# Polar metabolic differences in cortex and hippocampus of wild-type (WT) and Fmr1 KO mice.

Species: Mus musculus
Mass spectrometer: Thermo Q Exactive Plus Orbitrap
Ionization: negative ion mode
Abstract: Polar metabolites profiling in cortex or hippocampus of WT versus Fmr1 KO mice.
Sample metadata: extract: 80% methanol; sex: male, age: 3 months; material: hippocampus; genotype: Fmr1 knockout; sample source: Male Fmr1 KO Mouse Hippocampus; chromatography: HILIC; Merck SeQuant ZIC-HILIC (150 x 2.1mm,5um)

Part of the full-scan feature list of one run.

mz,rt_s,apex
122.024,290,3.8e4
327.085,290,3.4e4
281.018,291,8.6e4
433.106,291,5.4e4
432.107,291,3.0e4
265.044,292,2.9e5
103.039,292,1.7e5
244.065,292,1.6e5
531.097,292,4.8e4
123.901,292,3.7e4
166.065,292,3.4e4
547.071,292,3.2e4
112.022,293,3.0e5
82.953,293,1.7e5
488.136,293,1.2e5
509.114,293,1.2e5
135.044,293,1.1e5
163.039,293,1.0e5
454.150,293,7.9e4
111.015,293,5.4e4
100.039,293,4.8e4
178.006,293,3.8e4
341.039,293,3.5e4
443.075,293,3.2e4
146.045,293,3.1e4
423.091,293,3.1e4
327.024,294,7.6e4
525.088,294,4.3e4
196.028,295,1.7e5
178.009,295,8.9e4
175.012,295,3.7e4
103.039,296,2.0e5
179.016,296,8.9e4
200.056,296,7.9e4
84.950,296,6.6e4
245.078,296,6.4e4
112.016,296,5.9e4
111.023,296,5.2e4
269.059,296,2.9e4
121.028,298,2.7e5
422.088,298,1.5e5
146.071,298,7.4e4
187.061,298,4.5e4
201.077,298,3.9e4
228.089,298,3.0e4
143.107,299,2.7e5
156.066,299,1.3e5
279.068,299,7.6e4
425.014,299,7.0e4
140.071,299,4.4e4
340.083,299,1.6e5
417.057,299,3.4e4
404.131,301,8.8e4
89.050,301,5.9e4
123.019,301,3.1e4
111.008,301,3.0e4
103.039,302,2.7e5
89.020,302,2.2e5
401.083,302,1.2e5
201.057,302,1.1e5
150.022,302,6.5e4
199.999,302,6.3e4
151.039,302,4.5e4
89.014,302,3.9e4
187.032,302,3.8e4
186.114,302,3.3e4
71.012,303,9.9e4
437.068,303,8.8e4
342.083,303,7.8e4
229.052,303,4.5e4
423.065,303,4.2e4
153.991,305,2.9e4
379.101,305,2.1e5
333.094,306,5.2e4
135.024,306,4.0e4
113.034,306,3.6e4
336.039,306,3.0e4
328.045,308,1.4e5
226.083,308,4.8e4
179.016,308,4.2e4
129.018,309,1.5e5
135.036,309,4.9e4
155.107,309,3.7e4
214.072,309,3.5e4
352.990,309,2.9e4
83.024,311,3.0e5
143.107,311,2.6e5
130.040,311,1.8e5
133.051,311,1.3e5
136.027,311,1.2e5
309.026,311,9.9e4
162.066,311,9.6e4
144.056,311,8.2e4
203.103,311,6.9e4
183.067,311,4.9e4
164.082,311,4.3e4
212.979,311,4.2e4
154.061,311,4.2e4
94.028,311,3.5e4
275.040,311,3.3e4
315.034,311,1.0e5
188.060,312,3.2e5
145.051,312,2.7e5
131.035,312,2.0e5
71.012,312,1.8e5
82.028,312,1.8e5
118.040,312,1.7e5
91.029,312,1.6e5
157.051,312,1.5e5
148.051,312,1.5e5
134.035,312,1.4e5
122.035,312,1.3e5
136.050,312,1.3e5
163.061,312,1.1e5
107.043,312,1.0e5
150.066,312,1.0e5
108.019,312,9.4e4
186.078,312,9.3e4
147.067,312,8.9e4
350.109,312,8.1e4
124.050,312,7.9e4
175.062,312,6.5e4
110.035,312,6.1e4
138.066,312,5.8e4
149.046,312,5.8e4
95.024,312,5.5e4
346.119,312,5.1e4
173.046,312,4.9e4
220.008,312,3.7e4
169.085,312,3.2e4
89.015,313,2.3e5
251.071,313,1.0e5
337.016,313,5.2e4
331.008,313,4.0e4
258.079,314,6.5e4
89.050,315,2.4e5
172.986,315,1.2e5
197.005,315,9.0e4
931.997,315,4.3e4
324.075,315,3.3e4
247.045,315,3.0e4
88.039,316,2.5e5
91.039,316,2.1e5
129.018,316,1.3e5
348.953,316,5.1e4
258.921,316,4.4e4
162.022,316,3.9e4
134.022,316,3.9e4
329.037,316,3.6e4
192.997,318,3.0e5
187.032,318,2.2e5
131.090,318,2.1e5
187.068,318,5.5e4
289.986,318,5.4e4
74.992,318,3.6e4
121.028,319,3.2e5
272.972,319,7.6e4
114.023,319,7.3e4
360.072,319,3.1e4
252.965,319,3.0e4
89.015,321,3.1e5
145.051,321,3.0e5
89.029,321,2.6e5
89.032,321,2.4e5
154.946,321,9.2e4
82.040,321,8.9e4
133.030,321,6.1e4
89.008,321,4.6e4
239.105,321,3.8e4
290.983,321,3.7e4
288.108,321,3.0e4
115.020,322,2.9e5
71.012,322,2.8e5
88.995,322,2.8e5
223.039,322,1.4e5
287.990,322,1.4e5
686.142,322,1.2e5
217.035,322,6.3e4
919.486,322,5.4e4
206.162,322,5.1e4
211.008,322,4.5e4
925.718,322,4.5e4
100.984,322,4.1e4
286.056,322,3.0e4
269.979,322,2.5e5
193.071,323,1.3e5
271.975,323,1.3e5
192.001,323,8.4e4
172.061,323,8.3e4
144.056,323,7.9e4
342.567,323,7.2e4
97.149,323,4.3e4
255.100,323,3.8e4
614.538,323,3.1e4
228.089,323,3.0e4
298.990,324,2.0e5
222.011,324,6.3e4
121.040,325,2.9e5
129.018,325,1.6e5
157.126,325,3.3e4
